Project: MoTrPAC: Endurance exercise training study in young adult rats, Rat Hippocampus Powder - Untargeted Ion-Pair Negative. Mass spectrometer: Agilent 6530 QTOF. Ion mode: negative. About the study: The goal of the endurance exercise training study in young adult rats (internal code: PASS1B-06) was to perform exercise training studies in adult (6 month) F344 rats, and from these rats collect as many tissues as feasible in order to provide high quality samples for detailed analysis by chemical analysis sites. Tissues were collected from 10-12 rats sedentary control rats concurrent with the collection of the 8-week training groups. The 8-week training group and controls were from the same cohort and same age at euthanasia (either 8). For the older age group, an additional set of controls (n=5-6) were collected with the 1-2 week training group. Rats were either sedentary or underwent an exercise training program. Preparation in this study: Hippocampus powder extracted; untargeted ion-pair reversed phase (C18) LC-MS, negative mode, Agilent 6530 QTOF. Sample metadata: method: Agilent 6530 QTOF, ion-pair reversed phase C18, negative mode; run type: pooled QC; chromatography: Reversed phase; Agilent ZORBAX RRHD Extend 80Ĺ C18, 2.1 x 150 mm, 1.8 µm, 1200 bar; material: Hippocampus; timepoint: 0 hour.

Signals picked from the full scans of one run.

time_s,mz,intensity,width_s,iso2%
148,99.926,2.1e3,25,-
148,458.102,2.1e3,23,-
148,441.005,1.6e3,9,-
148,576.103,1.3e3,13,-
148,115.921,1.2e3,16,-
148,588.022,1.2e3,13,-
148,416.017,1.1e3,6,-
148,664.009,1.0e3,8,-
148,612.041,9.7e2,4,-
148,588.061,9.3e2,10,-
149,534.086,2.7e3,17,-
149,710.045,2.2e3,17,-
149,360.999,1.7e3,15,-
149,472.053,1.5e3,20,-
149,630.042,1.3e3,5,-
149,728.023,1.1e3,6,-
149,100.934,1.1e3,11,-
149,670.032,9.9e2,17,-
150,359.003,2.5e3,13,-
150,325.065,1.9e3,14,-
150,634.063,1.7e3,23,-
150,505.035,1.6e3,7,-
150,558.968,1.4e3,24,-
150,545.016,1.3e3,17,-
151,538.998,2.2e3,20,-
151,423.033,1.7e3,11,-
151,401.051,1.4e3,14,-
151,488.048,1.0e3,8,-
151,720.974,1.0e3,4,-
152,511.951,1.1e3,18,-
152,610.905,9.7e2,24,-
152,675.952,9.6e2,17,-
153,374.993,1.9e3,20,-
153,574.944,1.7e3,8,-
153,580.985,1.4e3,17,-
153,734.925,1.1e3,17,-
153,636.880,9.2e2,11,-
154,216.854,3.6e3,40,-
154,732.930,1.3e3,19,-
155,638.972,2.5e3,20,-
155,456.995,2.3e3,15,-
155,498.986,1.8e3,24,-
155,680.965,1.3e3,17,-
155,640.971,1.2e3,23,-
155,772.907,1.2e3,14,-
156,605.912,1.2e3,12,-
156,710.884,1.0e3,12,-
157,480.985,2.3e3,21,-
157,576.941,1.6e3,21,-
157,714.960,1.3e3,13,-
157,774.919,1.1e3,11,-
157,650.927,1.1e3,23,-
157,652.925,1.1e3,11,-
157,530.915,8.9e2,12,-
158,422.998,2.0e3,16,-
158,299.006,1.7e3,23,-
158,598.958,1.6e3,16,-
158,392.965,1.4e3,27,-
158,159.940,1.4e3,27,-
158,662.992,1.3e3,7,-
158,478.981,1.3e3,11,-
158,608.909,1.1e3,20,-
158,534.926,9.6e2,9,-
158,814.930,9.6e2,9,-
158,596.954,9.4e2,23,-
158,676.938,9.2e2,9,-
158,435.965,8.9e2,24,-
159,656.953,1.8e3,6,-
159,574.950,1.7e3,20,-
159,398.982,1.7e3,30,-
159,482.983,1.4e3,17,-
159,658.943,1.3e3,20,-
159,720.975,1.2e3,10,-
159,554.972,1.1e3,4,-
159,628.879,9.5e2,13,-
159,627.015,9.1e2,9,-
160,474.968,2.8e3,18,-
160,463.012,2.7e3,24,-
160,234.976,1.7e3,15,-
160,476.964,1.4e3,30,-
160,492.948,1.2e3,13,-
160,692.918,1.2e3,11,-
160,652.916,1.0e3,11,-
160,616.926,1.0e3,11,-
160,554.875,9.7e2,9,-
160,434.949,9.6e2,9,-
161,516.953,2.1e3,16,-
161,632.955,1.4e3,23,-
161,550.886,1.2e3,17,-
161,660.939,9.0e2,19,-
162,534.917,1.1e3,9,-
163,592.936,1.5e3,22,-
163,429.950,1.2e3,14,-
164,674.945,1.1e3,10,-
165,562.988,1.2e3,25,-
167,520.966,8.8e2,17,-
171,1035.935,3.3e3,4,-
171,201.958,1.4e3,7,-
172,217.855,9.1e2,13,-
172,476.965,8.8e2,24,-
173,394.961,9.7e2,6,-
173,692.913,9.0e2,6,-
178,656.949,1.1e3,18,-
180,129.061,2.0e3,8,-
181,505.000,1.3e3,50,-
181,327.004,8.8e2,9,-
183,381.009,1.3e3,26,-
184,510.938,9.9e2,6,-
184,532.926,9.3e2,10,-
185,440.969,9.9e2,33,-
186,534.918,9.5e2,15,-
186,232.975,9.5e2,14,-
189,572.937,1.1e3,15,-
190,598.954,1.3e3,12,-
190,614.923,9.5e2,36,-
190,536.914,8.9e2,8,-
191,576.933,9.4e2,23,-
192,498.983,2.0e3,34,-
193,201.957,1.1e3,36,-
193,692.914,1.1e3,10,-
194,694.914,9.2e2,12,-
195,532.916,1.1e3,15,-
196,574.958,1.4e3,5,-
196,316.978,1.1e3,12,-
196,616.934,1.1e3,14,-
196,447.923,9.3e2,11,-
197,610.909,1.3e3,13,-
199,511.951,1.4e3,39,-
200,118.925,1.5e3,14,-
200,656.948,1.1e3,13,-
200,690.915,9.7e2,14,-
200,626.877,9.5e2,15,-
201,429.949,1.1e3,37,-
201,236.971,1.1e3,26,-
201,540.971,9.9e2,14,-
202,558.961,1.1e3,13,-
202,510.935,1.0e3,23,-
202,734.918,9.1e2,17,-
203,674.943,1.1e3,42,-
205,291.989,1.3e3,23,-
205,416.980,1.1e3,39,-
207,593.948,1.0e3,24,-
207,605.908,1.0e3,20,-
209,611.923,1.1e3,25,-
210,660.929,9.6e2,10,-
211,574.952,1.3e3,11,-
211,658.941,1.1e3,38,-
211,492.936,9.9e2,14,-
211,447.924,9.9e2,12,-
211,534.918,9.8e2,13,-
212,616.932,9.0e2,8,-
213,529.923,1.5e3,38,-
213,573.964,9.9e2,10,-
214,447.919,9.6e2,17,-
215,159.940,1.7e3,16,-
215,434.950,1.0e3,34,-
215,632.954,9.4e2,9,-
215,492.945,9.4e2,9,-
216,514.957,1.2e3,8,-
216,435.967,9.6e2,11,-
217,580.985,1.3e3,48,-
218,425.062,1.4e3,4,-
218,199.851,1.1e3,10,-
218,443.036,9.4e2,7,-
220,134.896,9.5e2,6,-
221,436.109,2.0e3,4,-
223,723.031,1.3e3,8,-
223,537.026,1.2e3,9,-
223,719.020,1.1e3,7,-
223,891.062,1.0e3,9,-
223,931.015,9.2e2,8,-
224,315.080,3.4e3,8,-
224,346.012,1.8e3,5,-
224,414.127,1.5e3,10,-
224,706.063,1.3e3,6,-
224,700.044,1.1e3,11,-
224,701.051,9.6e2,8,-
225,183.971,2.9e3,7,-
225,132.924,1.6e3,7,-
225,215.960,1.5e3,6,-
225,522.063,1.4e3,7,-
225,353.028,1.4e3,10,-
225,115.921,9.3e2,9,-
225,740.001,9.0e2,7,-
225,151.063,9.0e2,7,-
226,331.047,2.6e3,8,-
226,515.045,2.2e3,8,-
226,102.056,1.1e3,8,-
226,718.019,1.1e3,8,-
226,884.045,1.1e3,5,-
226,716.015,1.1e3,4,-
226,349.020,1.0e3,7,-
226,741.002,9.0e2,9,-
226,721.023,8.8e2,6,-
226,725.033,8.8e2,9,-
227,722.028,1.2e3,9,-
227,366.998,1.1e3,14,-
227,337.063,9.9e2,11,-
227,903.021,9.6e2,8,-
227,500.079,9.1e2,8,-
232,199.851,1.5e3,6,-
232,267.072,1.2e3,7,-
233,134.895,1.8e3,7,-
233,443.034,1.1e3,7,-
234,532.922,9.6e2,10,-
236,234.976,1.0e3,24,-
237,365.919,1.1e3,17,-
238,474.968,1.7e3,23,-
238,480.985,1.1e3,23,-
238,573.966,9.5e2,23,-
239,159.940,1.8e3,19,-
239,689.911,9.0e2,20,-
240,374.992,1.3e3,21,-
240,516.956,1.1e3,20,-
240,658.947,1.0e3,13,-
241,518.953,1.0e3,9,-
242,598.958,1.2e3,10,-
242,558.965,8.9e2,18,-
243,216.854,1.2e3,21,-
243,429.949,1.2e3,24,-
243,511.951,1.1e3,22,-
243,531.923,1.0e3,22,-
243,456.997,9.9e2,20,-
244,529.925,1.7e3,25,-
244,435.966,1.3e3,24,-
244,498.982,9.3e2,22,-
244,422.997,9.3e2,22,-
245,217.003,2.5e3,21,-
245,141.017,1.4e3,20,-
245,574.945,1.1e3,20,-
246,299.006,1.2e3,24,-
246,687.910,9.1e2,18,-
247,593.954,8.9e2,20,-
248,576.938,1.1e3,20,-
248,463.012,1.1e3,20,-
248,656.948,1.1e3,18,-
248,381.008,1.0e3,24,-
249,556.970,1.5e3,22,-
250,118.924,1.3e3,17,-
250,607.904,9.9e2,18,-
251,611.924,1.2e3,21,-
253,124.007,1.9e3,10,-
253,392.965,1.3e3,24,-
253,347.948,1.0e3,5,-
254,130.944,1.3e3,6,-
254,291.989,8.8e2,10,-
255,199.852,1.4e3,17,-
256,365.920,1.4e3,4,-
258,436.052,9.0e2,4,-
259,132.030,3.1e3,6,-
260,231.956,2.1e3,7,-
263,266.946,2.8e3,7,-
265,167.021,1.9e3,11,-
267,183.016,2.4e3,11,-
269,165.005,2.7e3,10,-
269,197.032,1.5e3,16,-
271,156.944,9.6e2,13,-
272,435.968,1.2e3,13,-
272,574.940,1.0e3,14,-
272,608.913,1.0e3,8,-
273,669.939,1.1e3,6,-
273,662.924,9.1e2,5,-
274,234.976,2.2e3,11,-
274,605.907,1.1e3,10,-
274,538.998,8.8e2,16,-
276,556.971,1.8e3,14,-
276,511.952,1.4e3,16,-
276,605.913,1.2e3,11,-
276,516.954,9.9e2,14,-
276,498.983,9.3e2,13,-
276,611.926,9.2e2,18,-
277,529.925,1.7e3,69,-
279,201.957,1.2e3,23,-
279,788.883,9.1e2,7,-
280,531.921,9.7e2,20,-
281,141.017,1.6e3,15,-
281,527.927,8.9e2,13,-
281,576.939,8.8e2,18,-
282,124.008,2.0e3,12,-
282,337.026,1.2e3,9,-
282,580.023,9.3e2,12,-
283,404.065,1.5e3,10,-
283,351.131,1.1e3,5,-
283,451.114,1.0e3,4,-
285,322.060,9.7e2,10,-
285,631.960,9.0e2,19,-
296,504.936,8.8e2,30,-
298,605.036,1.9e3,11,-
298,429.950,1.3e3,36,-
299,217.003,2.4e3,23,-
299,118.925,2.2e3,48,-
299,365.919,1.5e3,13,-
299,299.006,1.4e3,12,-
299,392.965,1.1e3,36,-
299,656.947,1.1e3,14,-
299,531.926,1.0e3,20,-
299,573.967,1.0e3,8,-
299,523.904,9.9e2,12,-
299,117.929,9.1e2,12,-
299,705.880,9.0e2,11,-
299,631.952,8.7e2,21,-
300,569.104,1.5e3,11,-
300,347.946,1.2e3,8,-
300,447.922,1.2e3,35,-
300,645.090,9.4e2,11,-
301,428.027,1.3e3,11,-
301,132.923,1.3e3,25,-
301,474.967,1.2e3,19,-
302,611.925,1.4e3,12,-
302,516.956,1.3e3,23,-
302,199.851,1.1e3,50,-
302,574.940,9.4e2,27,-
302,598.957,9.4e2,23,-
303,480.987,1.0e3,18,-
304,455.995,1.2e3,37,-
304,232.976,8.8e2,26,-
307,59.015,1.3e3,10,-
308,291.989,1.4e3,21,-
308,201.958,1.3e3,6,-
310,525.005,1.2e3,12,-
310,410.936,8.8e2,16,-
311,447.063,1.1e3,6,-
311,663.867,9.3e2,8,-
311,463.020,9.0e2,8,-
312,374.992,1.0e3,49,-
313,571.909,1.0e3,27,-
316,623.880,1.1e3,8,-
317,556.970,9.2e2,13,-
318,347.946,1.1e3,18,-
318,445.053,3.5e3,9,-
318,498.989,1.1e3,8,-
318,216.854,1.1e3,54,-
318,605.911,1.1e3,37,-
318,660.853,1.1e3,12,-
318,544.976,9.7e2,7,-
318,576.939,9.1e2,21,-
319,134.895,1.0e3,28,-
320,504.930,9.3e2,12,-
322,156.945,9.6e2,40,-
329,498.984,1.2e3,9,-
332,957.970,2.1e3,4,-
332,422.931,1.1e3,38,-
332,132.924,9.0e2,14,-
333,273.038,3.2e3,6,-
333,547.083,1.3e3,4,-
333,251.974,1.1e3,19,-
335,161.943,9.7e2,8,-
338,433.175,8.8e2,4,-
339,648.199,2.3e3,8,-
341,481.953,1.3e3,5,-
342,440.105,1.4e3,6,-
342,511.027,9.7e2,5,-
343,439.044,2.3e3,6,-
343,382.030,1.5e3,6,-
344,141.016,1.1e3,7,-
345,217.003,1.5e3,11,-
348,251.975,9.0e2,9,-
350,102.976,2.3e3,29,-
350,159.941,1.3e3,8,-
352,130.944,3.3e3,5,-
352,129.019,9.8e2,5,-
353,209.031,1.4e3,8,-
353,147.030,9.9e2,9,-
354,245.043,2.5e3,4,-
354,132.923,1.3e3,4,-
354,308.099,1.2e3,6,-
356,465.970,3.7e3,4,-
356,632.203,3.0e3,5,-
356,87.009,1.2e3,6,-
357,191.020,3.7e3,10,-
357,730.181,2.8e3,3,-
357,541.788,2.7e3,3,-
357,759.724,1.9e3,4,-
357,196.895,1.7e3,7,-
357,1023.981,9.0e2,3,-
358,582.068,3.7e3,5,-
358,639.766,3.4e3,4,-
358,526.825,2.9e3,5,-
358,443.814,2.0e3,4,-
358,242.034,2.0e3,4,-
358,800.003,1.8e3,6,-
358,857.700,1.7e3,4,-
358,428.847,1.6e3,6,-
358,296.009,1.4e3,4,-
358,680.043,1.3e3,4,-
358,977.659,1.1e3,4,-
358,716.138,1.1e3,4,-
358,879.681,9.2e2,6,-
359,532.841,3.1e3,7,-
359,618.161,2.6e3,4,-
359,630.818,2.5e3,6,-
359,624.800,2.5e3,6,-
359,314.905,2.0e3,6,-
359,412.882,1.9e3,5,-
359,762.730,1.7e3,4,-
359,646.782,1.7e3,6,-
359,842.736,1.7e3,6,-
359,919.960,1.1e3,6,-
359,548.806,9.7e2,6,-
360,836.096,1.2e3,4,-
